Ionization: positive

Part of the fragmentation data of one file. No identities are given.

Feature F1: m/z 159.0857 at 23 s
m/z: 70.0650 113.0708
INTENSITY: 100 51

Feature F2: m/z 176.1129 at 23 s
m/z: 176.1129
INTENSITY: 100

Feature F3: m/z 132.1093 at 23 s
m/z: 58.0624 69.0306 71.0463 87.0412 114.0871
INTENSITY: 6 10 4 100 51

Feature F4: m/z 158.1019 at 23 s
m/z: 54.0120 68.0155 72.0849 84.0490 98.9894 104.1125 112.0928 116.0766 118.0928 119.0225 130.0574 131.0600 132.1092 133.0679 136.0694 138.0625 144.1095 145.0576 146.1257 147.0852 148.0695 148.0879 148.1038 152.0463 152.0634 153.0664 156.0852 158.1017
INTENSITY: 13 2 8 3 2 10 1 2 11 1 30 2 12 3 13 2 3 1 56 39 3 3 5 4 2 6 1 100

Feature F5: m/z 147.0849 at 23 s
m/z: 147.0853
INTENSITY: 100

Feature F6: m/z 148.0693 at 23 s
m/z: 144.0744 148.0701
INTENSITY: 4 100

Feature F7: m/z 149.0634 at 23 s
m/z: 54.0117 68.0151 70.0687 72.0844 84.0487 104.1119 105.1148 116.0763 117.0791 118.0922 121.0705 123.0607 124.0452 130.0574 130.0894 131.0592 133.0673 134.0665 136.0689 138.0622 139.0094 139.0647 144.0727 144.1086 146.0991 147.0840 149.0633
INTENSITY: 27 5 12 17 8 46 2 42 3 32 3 2 4 85 2 5 33 3 21 90 2 7 4 4 5 100 14

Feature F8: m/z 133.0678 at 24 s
m/z: 133.0676
INTENSITY: 100

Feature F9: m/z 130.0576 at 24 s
m/z: 130.0579
INTENSITY: 100

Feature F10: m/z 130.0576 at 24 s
m/z: 55.0516 56.0466 57.0311 57.0672 67.0510 70.0618 84.0430 84.0768 85.0612
INTENSITY: 4 27 5 5 12 8 9 100 15

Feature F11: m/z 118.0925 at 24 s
m/z: 53.0162 54.0119 55.0571 68.0152 70.0688 72.0847 84.0488 84.0849 88.0437 104.1124 113.0762 115.0921 116.0761 118.0925
INTENSITY: 6 74 6 13 12 88 22 5 8 81 13 6 18 100

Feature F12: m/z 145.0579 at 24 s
m/z: 54.0120 68.0155 70.0688 72.0847 85.0330 86.0645 87.0487 104.0770 104.1128 116.0771 118.0927 127.0460 130.0571 130.0931 133.0679 136.0693 138.0631 139.0472 139.0654 145.0578
INTENSITY: 75 15 5 8 6 5 7 12 54 12 16 20 13 8 6 18 100 4 8 37

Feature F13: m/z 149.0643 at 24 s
m/z: 58.0291 60.0442 103.0498 104.0340
INTENSITY: 40 100 69 35

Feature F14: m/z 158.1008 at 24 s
m/z: 68.0463 70.0622 71.0462 85.0718 95.0555 112.0820 113.0662 115.0810 141.0592
INTENSITY: 6 100 3 4 4 91 3 3 11

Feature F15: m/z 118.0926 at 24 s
m/z: 55.0524 56.0468 57.0550 72.0787
INTENSITY: 51 11 16 100

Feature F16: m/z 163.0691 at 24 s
m/z: 69.0309 85.0256
INTENSITY: 74 100

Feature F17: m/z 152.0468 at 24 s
m/z: 152.0464
INTENSITY: 100

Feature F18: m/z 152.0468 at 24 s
m/z: 55.0151 70.0260 73.0252 88.0370 89.0434 135.0226
INTENSITY: 6 10 7 100 2 4

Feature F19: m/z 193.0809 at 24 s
m/z: 193.0812
INTENSITY: 100

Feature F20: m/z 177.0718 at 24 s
m/z: 61.0398 74.0235 117.0295
INTENSITY: 100 24 17

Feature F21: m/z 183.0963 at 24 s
m/z: 54.0118 68.0153 70.0687 72.0845 87.0483 104.0766 104.1122 116.0769 118.0925 123.0616 124.0460 127.0457 130.0570 136.0692 137.0532 144.1099 145.0576 147.0844 148.0686 159.0852 162.0850 163.0694 165.0641 172.9947 176.1067 177.0345 179.0649 183.0963
INTENSITY: 100 16 8 30 8 11 47 23 49 8 10 14 57 26 7 6 25 52 13 8 12 40 8 14 19 9 8 24

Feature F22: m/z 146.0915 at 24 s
m/z: 146.0893
INTENSITY: 100

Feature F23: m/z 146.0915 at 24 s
m/z: 55.0516 56.0464 67.0383 72.0772 80.0452 82.0613 100.0718 128.0647
INTENSITY: 3 3 22 4 3 100 93 2

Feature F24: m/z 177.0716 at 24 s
m/z: 54.0121 68.0155 70.0691 72.0846 84.0492 84.0847 104.1125 116.0768 118.0923 124.0457 129.0250 130.0631 131.0598 131.0955 133.0678 134.0525 136.0697 136.0812 138.0626 139.0100 147.0843 148.0689 152.0648 156.0847 165.0636 175.0324 175.1277 177.0714
INTENSITY: 26 5 9 8 6 4 13 32 12 4 3 100 3 3 25 5 4 6 21 4 44 29 10 3 10 6 4 15

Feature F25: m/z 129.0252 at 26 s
m/z: 54.0122 68.0155 70.0691 72.0850 84.0488 86.1011 104.1126 111.0135 116.0769 118.0928 123.0618 124.0461 127.0463 129.0251
INTENSITY: 100 17 20 27 9 22 22 6 73 38 8 10 5 13

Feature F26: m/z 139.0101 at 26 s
m/z: 68.9968
INTENSITY: 100

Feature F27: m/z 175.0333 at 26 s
m/z: 68.9967 70.0646 111.0065 139.0016
INTENSITY: 100 48 45 42

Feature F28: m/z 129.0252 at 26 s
m/z: 68.9938
INTENSITY: 100

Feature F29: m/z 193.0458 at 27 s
m/z: 54.0121 68.0156 70.0690 72.0849 86.1012 104.1126 111.0136 116.0772 118.0928 124.0462 129.0256 130.0578 132.1091 133.0680 136.0694 138.0629 139.0104 145.0577 147.0378 147.0845 148.0689 157.0220 163.0695 175.0339 177.0719 182.0918 188.1025 193.0458
INTENSITY: 100 16 12 22 8 12 7 41 30 8 13 58 19 17 8 20 19 8 7 29 17 7 10 25 13 10 8 36

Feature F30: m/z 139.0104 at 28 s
m/z: 54.0122 68.0158 70.0690 72.0849 86.1014 104.1127 111.0137 116.0772 118.0929 129.0257 130.0580 132.1095 133.0684 136.0701 139.0107
INTENSITY: 100 15 6 14 12 7 7 21 21 14 61 33 11 6 20

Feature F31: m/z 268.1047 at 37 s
m/z: 268.1051
INTENSITY: 100

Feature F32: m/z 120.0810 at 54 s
m/z: 120.0811
INTENSITY: 100

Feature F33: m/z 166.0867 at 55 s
m/z: 166.0872
INTENSITY: 100

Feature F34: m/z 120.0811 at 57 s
m/z: 120.0813
INTENSITY: 100

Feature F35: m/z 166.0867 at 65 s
m/z: 166.0868
INTENSITY: 100

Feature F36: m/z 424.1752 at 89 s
m/z: 424.1752
INTENSITY: 100

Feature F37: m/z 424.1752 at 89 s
m/z: 145.0603
INTENSITY: 100

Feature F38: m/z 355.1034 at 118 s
m/z: 355.1041
INTENSITY: 100

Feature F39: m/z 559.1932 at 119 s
m/z: 559.1961
INTENSITY: 100

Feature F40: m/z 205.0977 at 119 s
m/z: 205.0984
INTENSITY: 100

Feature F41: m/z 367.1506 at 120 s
m/z: 367.1507
INTENSITY: 100

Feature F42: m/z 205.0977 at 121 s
m/z: 205.0982
INTENSITY: 100

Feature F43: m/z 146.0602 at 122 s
m/z: 146.0607
INTENSITY: 100

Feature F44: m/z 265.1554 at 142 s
m/z: 265.1564
INTENSITY: 100

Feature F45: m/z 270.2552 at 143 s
m/z: 270.2554
INTENSITY: 100

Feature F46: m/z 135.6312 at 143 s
m/z: 135.6314
INTENSITY: 100

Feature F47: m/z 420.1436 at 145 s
m/z: 54.0095 68.0123 147.0442 227.1755 394.1646 415.1175 420.1439
INTENSITY: 100 15 12 9 15 6 22

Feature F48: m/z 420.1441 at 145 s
m/z: 177.0327 420.1435
INTENSITY: 100 80

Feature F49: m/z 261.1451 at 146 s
m/z: 261.1462
INTENSITY: 100

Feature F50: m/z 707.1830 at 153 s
m/z: 707.1841
INTENSITY: 100

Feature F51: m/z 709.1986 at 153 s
m/z: 709.1990
INTENSITY: 100
